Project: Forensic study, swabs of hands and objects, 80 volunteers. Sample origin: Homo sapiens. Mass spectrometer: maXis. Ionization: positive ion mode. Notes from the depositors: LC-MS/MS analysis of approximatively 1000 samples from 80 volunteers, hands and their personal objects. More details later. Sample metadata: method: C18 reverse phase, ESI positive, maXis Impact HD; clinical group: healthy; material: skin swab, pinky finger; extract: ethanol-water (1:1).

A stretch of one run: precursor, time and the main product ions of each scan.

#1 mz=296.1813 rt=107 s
# ProductMz,int [%]
95.0522,17
95.9789,12
99.0786,16
114.0898,10
121.0358,24
125.0911,19
136.1020,12
139.0505,13
141.0889,12
147.0971,13
151.1094,11
165.0903,15
166.0822,25
167.0993,13
172.1191,15
181.0590,15
182.1104,14
183.0989,100
184.1008,19
191.0871,14
198.0383,12
221.0621,12
225.0434,11
228.9128,10
232.0242,10
233.1884,10
236.1056,15
240.1394,11
241.1076,13
250.1107,12
254.0433,13
257.2449,17
272.0341,12
277.1277,14
279.1260,17
293.0923,12

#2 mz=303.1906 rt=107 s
# ProductMz,int [%]
87.0439,24
102.0943,22
104.0749,24
107.0876,23
112.0500,26
113.0623,19
114.0537,27
114.0898,20
116.0698,55
117.0474,18
123.1282,24
128.0724,21
137.0516,18
137.0648,24
143.1078,22
147.1188,19
152.0590,21
159.1104,19
172.0570,21
175.1445,20
181.0549,21
199.0719,22
209.0900,26
212.1220,23
213.1569,20
217.0315,24
217.0698,21
245.0646,46
246.0966,22
256.1292,22
263.0854,23
264.0835,20
285.0922,22
285.1823,23
301.1894,22
303.1897,100

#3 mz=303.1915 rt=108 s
# ProductMz,int [%]
99.0411,18
102.0892,15
103.0957,20
115.1135,16
116.0688,17
116.0924,19
118.0843,17
127.0755,19
128.0711,20
133.0947,16
140.0519,18
143.1055,36
172.0512,32
183.0936,19
187.1126,18
189.0783,18
191.1147,17
199.0642,21
217.0906,17
227.0489,18
230.0090,17
231.1712,16
237.9542,22
239.1732,16
240.1549,16
251.0644,19
256.0880,20
261.0683,20
263.0788,15
275.0498,15
277.0752,21
285.0758,17
285.1158,17
301.1758,20
301.2024,18
303.1912,100

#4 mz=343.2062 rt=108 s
# ProductMz,int [%]
114.0931,25
115.0964,9
133.0603,10
133.0848,17
133.1635,12
134.0482,8
153.0928,9
157.0784,9
163.0843,11
165.0858,9
176.0666,10
183.0991,100
184.1055,18
186.1160,12
199.0692,8
202.0561,8
207.0914,10
210.0830,8
215.0564,11
228.2637,9
229.1626,7
233.0894,11
236.0843,9
257.0241,9
264.0639,13
265.1666,8
272.0802,9
272.1097,8
291.1966,8
299.0647,11
299.6769,13
321.1254,9
327.1980,21
328.2120,13
329.1905,7
341.2692,14

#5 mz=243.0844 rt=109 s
# ProductMz,int [%]
83.0207,34
109.1048,42
123.1092,45
124.0816,44
127.1159,35
139.0000,32
140.0331,37
165.0602,31
177.0042,30
181.0818,52
182.1105,18
183.1006,65
184.1064,24
184.1766,41
188.0955,42
197.1163,45
199.0131,37
199.0355,36
199.0611,36
201.1586,34
207.1286,32
209.1448,36
210.1579,25
211.1187,25
215.0710,44
216.0867,33
223.0887,44
225.1300,46
226.1931,23
227.0490,32
230.1387,27
231.0503,39
233.0611,48
235.0714,35
240.0779,37
243.0818,100

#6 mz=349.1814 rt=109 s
# ProductMz,int [%]
75.9892,16
108.0919,23
114.0878,21
125.0956,18
139.0515,12
154.0585,12
162.0426,21
165.0526,20
181.0451,21
181.0711,16
185.0803,23
198.9822,13
203.0152,14
209.1218,21
221.0209,11
229.1205,15
243.1338,21
244.1702,23
251.0612,14
253.1444,13
256.0880,14
265.2605,15
268.0685,24
270.0934,16
286.0867,14
290.1087,17
291.0405,14
292.0792,17
306.0840,13
314.1918,16
316.1186,12
329.1400,25
330.1940,14
333.1276,17
347.2089,20
349.1815,100

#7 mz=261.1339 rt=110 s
# ProductMz,int [%]
84.0490,10
86.0977,11
100.0545,10
102.0468,6
104.0546,6
108.0856,5
128.0724,7
129.0687,6
132.1011,28
142.0563,6
167.1097,6
169.0916,7
170.0416,6
179.0970,7
180.0880,6
183.1043,6
188.0682,7
189.1247,6
198.1149,8
199.0662,10
202.1493,6
213.0844,6
217.0547,6
217.0641,6
223.0410,5
227.0309,10
233.0185,5
236.0873,9
243.1241,8
243.1312,7
243.1433,7
244.1198,8
245.0794,13
251.0842,6
252.0827,7
261.1315,100

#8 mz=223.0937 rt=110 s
# ProductMz,int [%]
97.9717,35
98.0268,35
125.0978,38
131.9025,35
135.0766,39
143.1078,35
148.0461,32
155.9766,35
161.0017,17
165.0168,46
165.0499,33
175.0788,35
176.1166,33
177.1126,30
179.0730,38
182.9806,27
183.0936,41
200.0435,24
203.0831,47
206.0314,37
207.1343,24
220.0230,22
223.0963,100

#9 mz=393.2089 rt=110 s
# ProductMz,int [%]
87.0458,13
149.0254,8
150.0215,8
176.0718,13
183.1019,11
184.0308,11
194.0747,8
194.1080,8
215.0563,8
215.0884,9
223.1003,10
223.1211,11
229.1287,12
233.0852,12
237.0810,7
239.0870,10
239.1239,10
257.0814,11
262.8506,9
267.1643,12
275.0754,9
280.1263,10
281.1238,9
281.2287,9
299.1437,8
304.0823,9
317.0629,10
331.1156,12
333.1444,8
339.1617,9
353.3805,8
355.1802,8
362.2243,9
366.0443,8
366.0861,10
393.2082,100

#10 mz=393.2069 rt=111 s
# ProductMz,int [%]
128.1196,17
149.0213,16
167.0814,15
181.0985,17
183.0344,13
183.0990,13
186.0562,14
186.0806,13
209.0585,14
211.0146,14
212.0555,13
213.0728,16
215.1035,23
217.0667,17
229.1144,15
231.0986,15
233.0701,19
233.1004,19
235.0560,16
235.1020,18
239.0778,17
247.0175,13
247.2519,13
248.0778,16
259.1190,15
279.0793,13
279.1623,15
295.1003,16
301.0549,18
305.0103,13
313.1003,19
327.1522,13
355.1727,19
357.2588,17
377.1723,15
393.2087,100

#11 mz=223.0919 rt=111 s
# ProductMz,int [%]
83.0859,45
95.0425,35
97.9654,39
109.0633,43
120.0472,24
121.0381,32
121.0927,12
133.0695,37
148.0532,43
149.0540,48
150.0556,40
151.0630,42
164.0402,24
181.0657,23
182.9591,34
195.0508,54
197.0185,32
199.9929,17
200.1279,40
204.0815,24
204.1042,44
207.1257,30
215.8938,11
221.0652,29
223.0897,100

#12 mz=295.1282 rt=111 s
# ProductMz,int [%]
76.0394,37
86.0960,33
87.1052,51
97.0393,45
97.9678,39
100.8535,33
114.1026,49
120.0790,71
128.0746,49
131.0455,34
136.0594,50
136.0770,100
139.0494,32
140.0589,53
141.0889,58
145.0549,43
146.9910,40
151.0654,44
156.0685,37
161.0874,33
165.0869,40
166.0876,88
181.0764,47
183.0997,88
193.1343,37
194.9786,34
195.1091,46
206.0086,49
213.0612,46
213.1047,34
227.0789,42
231.0533,32
252.1837,45
255.0583,45
276.1678,32
278.0839,46
